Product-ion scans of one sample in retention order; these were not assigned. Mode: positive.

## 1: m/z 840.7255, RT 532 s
264.268 (16)
642.653 (11)
660.660 (44)
678.675 (6)
781.602 (6)
822.714 (100)
840.716 (89)

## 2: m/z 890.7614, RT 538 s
184.073 (2)
572.472 (2)
573.486 (9)
574.487 (4)
575.498 (9)
591.498 (5)
593.512 (3)
600.506 (3)
601.512 (12)
619.523 (2)
690.645 (4)
691.650 (8)
831.658 (5)
832.672 (33)
854.734 (3)
855.729 (55)
873.747 (15)
890.755 (100)

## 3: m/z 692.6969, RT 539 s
59.063 (5)
301.142 (3)
302.138 (2)
413.265 (6)
414.273 (7)
577.516 (39)
634.646 (3)
675.491 (2)
692.691 (100)

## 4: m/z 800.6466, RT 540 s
184.073 (3)
264.266 (8)
390.273 (3)
395.350 (2)
409.368 (3)
411.374 (5)
590.599 (3)
602.588 (12)
604.596 (4)
620.598 (18)
638.622 (3)
659.584 (2)
659.626 (6)
782.648 (53)
800.654 (100)

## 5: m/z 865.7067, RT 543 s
339.297 (1)
547.461 (3)
548.479 (6)
549.491 (2)
550.490 (6)
573.493 (3)
574.471 (1)
574.492 (4)
575.501 (8)
576.505 (17)
578.519 (3)
682.643 (4)
806.641 (8)
829.720 (1)
830.730 (20)
836.660 (1)
848.747 (7)
865.707 (100)

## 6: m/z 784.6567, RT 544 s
184.074 (9)
264.277 (14)
395.338 (5)
437.373 (8)
439.381 (11)
485.373 (7)
517.424 (5)
586.587 (6)
601.496 (8)
601.517 (10)
601.536 (10)
604.596 (52)
622.597 (20)
643.581 (5)
766.654 (100)

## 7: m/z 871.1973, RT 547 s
184.073 (100)
846.694 (11)
847.707 (4)
868.669 (12)
869.677 (12)

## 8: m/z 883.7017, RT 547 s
184.073 (9)
711.622 (5)
835.610 (12)
872.708 (100)
873.712 (5)
883.695 (29)

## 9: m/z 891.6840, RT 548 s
504.342 (5)
573.486 (4)
574.491 (8)
575.502 (4)
576.506 (7)
590.453 (4)
592.503 (1)
601.519 (4)
602.521 (8)
689.642 (3)
707.499 (3)
824.542 (1)
838.736 (2)
856.738 (29)
872.696 (3)
874.755 (6)
891.680 (100)

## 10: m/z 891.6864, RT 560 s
504.344 (4)
573.489 (9)
574.488 (18)
575.502 (5)
576.504 (11)
577.514 (8)
578.521 (14)
591.495 (13)
592.496 (22)
600.505 (11)
601.516 (6)
602.520 (14)
603.530 (10)
604.536 (19)
618.513 (8)
838.739 (6)
856.743 (100)
874.754 (10)

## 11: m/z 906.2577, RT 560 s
221.084 (2)
281.050 (2)
295.103 (1)
341.015 (2)
355.070 (8)
429.088 (12)
576.502 (4)
587.506 (1)
588.503 (2)
589.529 (1)
604.532 (3)
606.489 (1)
634.508 (1)
847.690 (4)
870.761 (15)
871.773 (3)
894.700 (3)
906.245 (100)

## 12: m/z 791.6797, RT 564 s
184.073 (4)
338.342 (2)
490.391 (2)
491.393 (2)
492.412 (4)
493.416 (4)
494.416 (3)
495.424 (2)
519.431 (3)
574.490 (2)
603.520 (2)
605.548 (4)
606.549 (40)
774.666 (5)
791.682 (100)

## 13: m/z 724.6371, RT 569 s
313.276 (16)
325.311 (22)
409.340 (16)
423.349 (88)
425.365 (80)
451.365 (22)
451.381 (16)
479.404 (22)
523.472 (30)
537.477 (18)
551.495 (36)
551.513 (27)
605.552 (100)
608.382 (26)
619.563 (20)
664.453 (47)
689.640 (54)
706.702 (19)

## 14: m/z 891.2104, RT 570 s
575.500 (39)
576.505 (6)
577.519 (26)
591.495 (100)
592.499 (10)
593.508 (12)
603.534 (26)
617.509 (54)
619.525 (30)
872.707 (15)
873.732 (29)
886.727 (11)
887.721 (12)
891.203 (16)

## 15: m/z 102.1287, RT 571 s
58.068 (6)
60.048 (100)
60.084 (22)
102.128 (96)

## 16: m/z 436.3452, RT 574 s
88.114 (5)
102.131 (4)
149.025 (100)
261.031 (7)
261.155 (7)
348.329 (13)
377.135 (33)
391.286 (91)
401.294 (12)
419.327 (4)

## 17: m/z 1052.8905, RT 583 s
264.271 (1)
366.371 (1)
394.406 (2)
427.315 (1)
586.586 (1)
588.597 (1)
604.590 (1)
626.592 (1)
626.621 (2)
640.629 (1)
652.622 (2)
654.614 (1)
951.794 (1)
992.659 (1)
1028.904 (1)
1034.887 (11)
1035.903 (2)
1052.891 (100)

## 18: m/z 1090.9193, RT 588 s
628.600 (11)
646.612 (13)
1072.907 (100)
1090.910 (95)

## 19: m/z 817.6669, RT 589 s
184.073 (16)
495.440 (9)
496.442 (15)
518.425 (12)
520.445 (8)
543.438 (13)
544.442 (29)
545.454 (11)
546.458 (23)
547.467 (8)
548.473 (13)
549.487 (53)
550.491 (100)
572.473 (14)
575.504 (8)
576.505 (18)
604.538 (8)
800.676 (19)

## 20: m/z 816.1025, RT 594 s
184.073 (100)
185.079 (4)
797.690 (5)

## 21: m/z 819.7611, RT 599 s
519.438 (32)
520.443 (55)
521.454 (35)
522.459 (55)
524.474 (46)
545.453 (53)
546.459 (100)
547.470 (48)
548.474 (99)
549.482 (27)
550.489 (53)
573.486 (35)
574.488 (87)
575.503 (38)
576.504 (97)
578.522 (51)
604.534 (45)
802.695 (44)

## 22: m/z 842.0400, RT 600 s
184.074 (100)
422.437 (7)
545.467 (6)
559.476 (15)
573.478 (17)
574.480 (8)
575.485 (13)
823.706 (19)
827.682 (5)
827.717 (11)

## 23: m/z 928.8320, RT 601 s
74.098 (2)
88.114 (2)
102.129 (21)
184.074 (4)
870.677 (2)
870.708 (1)
911.737 (1)
925.731 (4)
925.831 (1)
928.819 (100)

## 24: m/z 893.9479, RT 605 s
88.113 (47)
89.116 (12)
116.143 (10)
311.240 (8)
547.470 (19)
549.489 (100)
573.497 (14)
575.504 (22)
577.517 (8)
620.538 (10)
621.481 (17)
623.504 (24)
834.565 (9)
835.623 (11)
858.716 (9)
876.753 (8)
876.792 (10)
877.712 (12)

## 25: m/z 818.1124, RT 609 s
184.074 (100)
185.082 (16)
186.085 (9)
519.420 (7)
521.450 (10)
547.478 (33)
551.511 (5)
633.578 (4)
633.621 (4)
730.561 (5)

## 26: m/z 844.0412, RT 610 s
184.074 (100)
523.483 (6)
545.439 (11)
545.466 (6)
547.479 (21)
549.465 (6)
549.483 (4)
571.472 (13)
573.482 (49)
575.493 (8)
577.504 (10)
577.532 (8)
599.505 (4)
659.593 (18)
659.617 (5)
689.636 (6)
826.702 (5)
827.685 (12)

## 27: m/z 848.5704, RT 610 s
547.470 (29)
548.473 (63)
549.478 (64)
550.488 (71)
551.491 (53)
573.485 (29)
574.488 (68)
575.494 (78)
576.503 (100)
577.506 (72)
601.516 (11)
602.520 (36)
603.524 (37)
605.538 (5)
813.720 (5)
830.729 (5)
831.731 (33)
846.053 (5)

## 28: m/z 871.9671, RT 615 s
184.073 (8)
573.485 (53)
574.489 (5)
575.501 (100)
577.515 (20)
599.500 (65)
601.514 (40)
603.534 (4)
837.734 (5)
855.738 (36)

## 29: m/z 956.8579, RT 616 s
74.100 (1)
88.114 (1)
102.129 (21)
956.855 (100)

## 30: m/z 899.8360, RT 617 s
261.222 (6)
263.237 (9)
339.289 (8)
575.501 (10)
576.505 (17)
598.489 (5)
599.499 (58)
600.503 (76)
601.515 (64)
602.518 (73)
603.534 (30)
604.533 (39)
625.517 (6)
626.520 (15)
628.536 (9)
864.747 (22)
882.756 (100)
896.916 (8)

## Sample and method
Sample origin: Mus musculus
Study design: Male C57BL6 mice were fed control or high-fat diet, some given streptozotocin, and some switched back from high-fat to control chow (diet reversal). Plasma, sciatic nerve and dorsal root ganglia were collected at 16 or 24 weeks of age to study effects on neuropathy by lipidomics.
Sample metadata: strain: C57BL/6; material: sciatic nerve; time: 24 weeks of age; treatment: high-fat diet plus streptozotocin, diet reversed to control
Title: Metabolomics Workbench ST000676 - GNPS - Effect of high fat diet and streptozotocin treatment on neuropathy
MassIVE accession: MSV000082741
